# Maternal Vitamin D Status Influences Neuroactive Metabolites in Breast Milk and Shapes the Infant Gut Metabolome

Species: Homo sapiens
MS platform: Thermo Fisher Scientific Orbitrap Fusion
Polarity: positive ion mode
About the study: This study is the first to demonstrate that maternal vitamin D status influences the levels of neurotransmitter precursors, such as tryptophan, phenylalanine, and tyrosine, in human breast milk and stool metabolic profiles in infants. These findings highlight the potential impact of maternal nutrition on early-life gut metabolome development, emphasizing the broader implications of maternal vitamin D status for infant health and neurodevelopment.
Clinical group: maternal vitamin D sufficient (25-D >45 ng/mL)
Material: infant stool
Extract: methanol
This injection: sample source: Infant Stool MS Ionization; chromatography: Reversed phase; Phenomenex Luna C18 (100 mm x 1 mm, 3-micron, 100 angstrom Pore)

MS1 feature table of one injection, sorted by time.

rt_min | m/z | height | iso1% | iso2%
11.13 | 464.6593 | 6.4e4 | - | -
11.13 | 310.1093 | 2.5e4 | 43 | -
11.15 | 477.6868 | 5.1e4 | 17 | -
11.16 | 289.1580 | 2.2e4 | - | -
11.19 | 372.1664 | 5.6e4 | 24 | -
11.19 | 281.0624 | 9.5e4 | 10 | 10
11.19 | 297.6793 | 3.0e4 | 25 | -
11.20 | 291.1849 | 1.6e5 | 15 | 5
11.20 | 118.0863 | 7.9e4 | - | -
11.20 | 371.3290 | 5.0e4 | - | -
11.20 | 269.1131 | 4.6e4 | 17 | -
11.20 | 308.1273 | 2.5e4 | - | -
11.21 | 142.0862 | 1.4e5 | 9 | -
11.21 | 219.0963 | 4.4e4 | 21 | -
11.21 | 136.0757 | 2.6e4 | - | -
11.22 | 224.0917 | 9.3e4 | 13 | -
11.22 | 305.1570 | 7.1e4 | 14 | -
11.23 | 329.2362 | 9.7e4 | - | -
11.23 | 297.1776 | 8.7e4 | - | -
11.23 | 357.2119 | 2.2e4 | - | -
11.24 | 330.2274 | 5.9e4 | - | -
11.24 | 296.1697 | 2.8e4 | - | -
11.25 | 226.1273 | 1.2e5 | 22 | -
11.25 | 217.6140 | 4.4e4 | - | -
11.26 | 248.1128 | 6.3e4 | 12 | -
11.26 | 451.2468 | 2.5e4 | - | -
11.26 | 346.1972 | 2.3e4 | - | -
11.26 | 346.7118 | 2.2e4 | 38 | -
11.27 | 203.6499 | 3.1e4 | 22 | -
11.28 | 217.1259 | 3.1e4 | 26 | -
11.29 | 201.1598 | 8.4e4 | 12 | -
11.29 | 234.1336 | 4.2e4 | - | -
11.29 | 624.2773 | 1.4e5 | - | -
11.29 | 318.1885 | 3.2e4 | - | -
11.29 | 310.2012 | 2.5e4 | - | -
11.32 | 216.1142 | 6.4e4 | 22 | -
11.33 | 162.1125 | 3.0e4 | - | -
11.33 | 327.1336 | 2.7e4 | 37 | -
11.34 | 625.2801 | 2.3e4 | - | -
11.34 | 144.0655 | 1.5e5 | 7 | 17
11.34 | 150.0583 | 3.7e4 | - | -
11.34 | 155.6043 | 2.3e4 | - | -
11.35 | 290.9858 | 3.2e4 | - | -
11.36 | 174.0583 | 6.0e4 | - | -
11.36 | 385.4743 | 2.9e4 | 56 | -
11.37 | 339.1550 | 2.5e4 | 22 | -
11.38 | 282.0972 | 6.5e4 | 14 | -
11.38 | 577.7061 | 6.1e4 | 55 | -
11.38 | 577.2031 | 5.2e4 | - | -
11.38 | 373.2695 | 2.7e4 | - | -
11.39 | 552.2519 | 4.6e4 | - | -
11.39 | 342.2121 | 3.5e4 | - | -
11.40 | 289.1394 | 1.1e5 | 12 | -
11.40 | 231.1128 | 7.9e4 | 17 | -
11.40 | 297.1542 | 3.0e4 | - | -
11.41 | 172.0968 | 2.3e4 | - | -
11.43 | 200.0918 | 4.5e4 | 12 | -
11.43 | 371.1923 | 3.4e4 | 20 | -
11.45 | 492.2468 | 2.3e4 | 47 | -
11.46 | 298.2224 | 6.0e4 | 15 | -
11.46 | 253.1645 | 5.4e4 | - | -
11.49 | 277.6705 | 8.7e4 | 9 | -
11.49 | 394.1550 | 4.0e4 | - | -
11.49 | 420.6905 | 3.2e4 | 54 | -
11.49 | 139.0866 | 2.4e4 | - | -
11.50 | 250.0743 | 1.1e5 | 11 | -
11.50 | 279.1703 | 5.8e4 | - | -
11.50 | 420.9412 | 3.7e4 | 32 | -
11.50 | 123.0404 | 3.7e4 | - | -
11.50 | 437.1851 | 3.6e4 | - | -
11.50 | 374.2282 | 2.8e4 | - | -
11.50 | 130.9665 | 2.7e4 | - | -
11.50 | 401.2381 | 2.4e4 | - | -
11.50 | 305.1132 | 2.3e4 | - | -
11.51 | 560.5841 | 2.3e4 | 83 | -
11.52 | 219.0963 | 1.4e5 | 26 | -
11.52 | 308.1274 | 7.2e4 | - | -
11.52 | 130.0652 | 5.8e4 | - | -
11.52 | 278.1722 | 3.0e4 | 27 | -
11.52 | 171.9930 | 2.3e4 | - | -
11.53 | 371.3288 | 6.7e4 | - | -
11.53 | 371.3263 | 6.5e4 | - | -
11.53 | 350.1631 | 3.9e4 | - | -
11.53 | 114.9715 | 3.6e4 | - | -
11.53 | 148.9770 | 2.3e4 | - | -
11.53 | 284.6783 | 9.5e4 | 40 | -
11.53 | 260.0739 | 9.1e4 | 18 | -
11.55 | 349.1832 | 9.2e4 | - | -
11.55 | 183.1128 | 3.5e4 | - | -
11.55 | 339.0678 | 3.0e4 | - | -
11.55 | 376.2644 | 2.9e4 | - | -
11.55 | 187.9596 | 2.4e4 | - | -
11.56 | 328.1601 | 2.3e4 | - | -
11.57 | 406.1529 | 4.5e4 | - | -
11.58 | 318.1811 | 3.8e4 | 19 | -
11.59 | 129.0546 | 1.1e5 | - | -
11.59 | 458.2394 | 6.1e4 | - | -
11.59 | 147.1128 | 2.5e4 | - | -
11.60 | 156.0768 | 1.3e5 | 7 | -
11.62 | 358.1415 | 4.8e4 | - | -
11.62 | 142.0862 | 5.4e4 | - | -
11.63 | 354.1448 | 3.1e4 | 32 | -
11.65 | 337.1757 | 4.3e4 | 22 | -
11.65 | 158.0029 | 3.8e4 | - | -
11.66 | 234.1336 | 2.9e4 | - | -
11.68 | 371.3009 | 4.5e4 | - | -
11.68 | 204.1243 | 4.4e4 | - | -
11.68 | 426.1690 | 1.5e5 | 22 | 5
11.68 | 183.1937 | 3.5e4 | - | -
11.70 | 358.2072 | 4.7e4 | 17 | -
11.70 | 334.1145 | 2.3e4 | - | -
11.70 | 386.2383 | 4.4e4 | 20 | -
11.71 | 341.1806 | 4.0e4 | 22 | -
11.71 | 236.0885 | 2.7e4 | - | -
11.71 | 344.2067 | 2.4e4 | - | -
11.73 | 223.1540 | 2.5e4 | - | -
11.75 | 105.0006 | 9.3e4 | - | -
11.75 | 265.1546 | 7.2e4 | 17 | 11
11.75 | 162.1125 | 4.5e4 | - | -
11.75 | 156.6121 | 3.3e4 | 22 | -
11.75 | 258.1700 | 3.1e4 | - | -
11.75 | 298.2224 | 2.7e4 | - | -
11.75 | 208.6087 | 2.2e4 | - | -
11.76 | 270.1699 | 4.8e4 | - | -
11.76 | 256.1543 | 2.5e4 | - | -
11.76 | 308.1525 | 2.3e4 | - | -
11.77 | 218.1199 | 4.7e4 | 26 | -
11.77 | 244.1543 | 2.8e4 | - | -
11.78 | 297.1907 | 5.6e4 | - | -
11.78 | 346.2046 | 3.2e4 | - | -
11.79 | 484.2437 | 1.5e5 | 29 | -
11.79 | 342.2486 | 6.1e4 | - | -
11.79 | 239.1026 | 4.2e4 | - | -
11.79 | 259.6252 | 1.6e5 | 31 | -
11.79 | 393.2092 | 6.6e4 | 22 | -
11.82 | 348.1077 | 4.0e4 | 20 | -
11.82 | 607.2893 | 3.1e4 | 68 | -
11.83 | 121.0648 | 3.4e4 | - | -
11.83 | 457.1714 | 3.3e4 | 30 | -
11.84 | 431.2650 | 1.0e5 | 25 | -
11.84 | 342.0688 | 8.7e4 | 11 | 11
11.85 | 306.0477 | 2.3e4 | - | -
11.86 | 322.1318 | 1.3e5 | - | -
11.86 | 340.0519 | 5.3e4 | - | -
11.88 | 420.2113 | 2.6e4 | 66 | -
11.91 | 296.1698 | 4.1e4 | - | -
11.91 | 372.1862 | 2.7e4 | - | -
11.91 | 182.0812 | 3.5e4 | - | -
11.92 | 384.2028 | 3.1e4 | - | -
11.92 | 206.0448 | 2.7e4 | - | -
11.93 | 238.1073 | 7.0e4 | 14 | -
11.94 | 371.3294 | 4.8e4 | - | -
11.94 | 245.1859 | 1.2e5 | 14 | -
11.94 | 327.0869 | 8.7e4 | - | -
11.94 | 385.2066 | 4.3e4 | - | -
11.94 | 429.6907 | 2.2e4 | - | -
11.95 | 402.2332 | 4.6e4 | 19 | -
11.95 | 430.2644 | 3.8e4 | - | -
11.97 | 429.1892 | 4.6e4 | - | -
11.98 | 128.9508 | 1.3e5 | - | -
12.00 | 371.3323 | 4.5e4 | - | -
12.00 | 553.3842 | 2.5e4 | - | -
12.01 | 445.2805 | 7.3e4 | 27 | -
12.02 | 437.2354 | 6.3e4 | - | -
12.02 | 346.7142 | 3.4e4 | - | -
12.03 | 186.1852 | 3.7e4 | - | -
12.03 | 623.3064 | 3.7e4 | 37 | -
12.03 | 243.1339 | 3.5e4 | - | -
12.04 | 341.2169 | 5.7e4 | - | -
12.04 | 438.2385 | 3.7e4 | - | -
12.04 | 306.6732 | 3.5e4 | 39 | -
12.04 | 263.1026 | 2.6e4 | - | -
12.05 | 358.2436 | 4.5e4 | 17 | -
12.05 | 356.1663 | 2.8e4 | - | -
12.06 | 346.2125 | 7.6e4 | 11 | -
12.06 | 386.2747 | 4.8e4 | 20 | -
12.06 | 455.1558 | 3.1e4 | - | -
12.06 | 339.1550 | 2.7e4 | 20 | -
12.06 | 453.2262 | 6.1e4 | 24 | -
12.06 | 267.1802 | 4.4e4 | 18 | -
12.07 | 355.6646 | 7.0e4 | - | -
12.08 | 310.0426 | 5.1e4 | 14 | -
12.08 | 339.7064 | 3.6e4 | - | -
12.08 | 297.1907 | 2.2e4 | - | -
12.09 | 146.9613 | 3.9e4 | - | -
12.09 | 312.2380 | 3.4e4 | 21 | -
12.09 | 342.2486 | 3.0e4 | - | -
12.10 | 176.9719 | 6.3e4 | - | -
12.10 | 484.2437 | 6.0e4 | 28 | -
12.10 | 339.2047 | 8.3e4 | - | -
12.10 | 359.1601 | 4.8e4 | 25 | -
12.10 | 562.3478 | 3.9e4 | 37 | -
12.10 | 380.2000 | 2.6e4 | - | -
12.11 | 362.6543 | 2.5e4 | 47 | -
12.13 | 265.1182 | 1.0e5 | 13 | -
12.13 | 537.2929 | 5.1e4 | - | -
12.14 | 416.2124 | 3.3e4 | - | -
12.14 | 384.2028 | 2.8e4 | - | -
12.14 | 172.9563 | 2.8e4 | - | -
12.15 | 457.1714 | 8.2e4 | 24 | -
